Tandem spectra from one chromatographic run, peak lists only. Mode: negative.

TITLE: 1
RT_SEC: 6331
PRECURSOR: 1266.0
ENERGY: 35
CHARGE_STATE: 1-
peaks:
* [1175.3,1000]
* [1106.0,708]
* [1173.6,375]

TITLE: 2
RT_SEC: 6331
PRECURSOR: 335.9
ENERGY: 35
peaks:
* [291.8,1000]
* [190.0,791]
* [317.8,277]
* [147.0,239]
* [290.0,225]
* [299.6,221]
* [192.0,198]
* [304.0,137]
* [191.0,122]
* [306.1,121]
* [158.2,59]

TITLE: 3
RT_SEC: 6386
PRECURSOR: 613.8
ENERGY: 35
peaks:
* [613.6,1000]

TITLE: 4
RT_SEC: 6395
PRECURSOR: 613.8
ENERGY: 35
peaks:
* [475.2,1000]

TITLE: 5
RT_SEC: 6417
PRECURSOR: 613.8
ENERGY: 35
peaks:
* [469.5,1000]

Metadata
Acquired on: LTQ-FT (Thermo Fisher Scientific)
This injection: a blank or control run
Data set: Untargeted metabolome analysis of foods using LC-MS (1)
Repository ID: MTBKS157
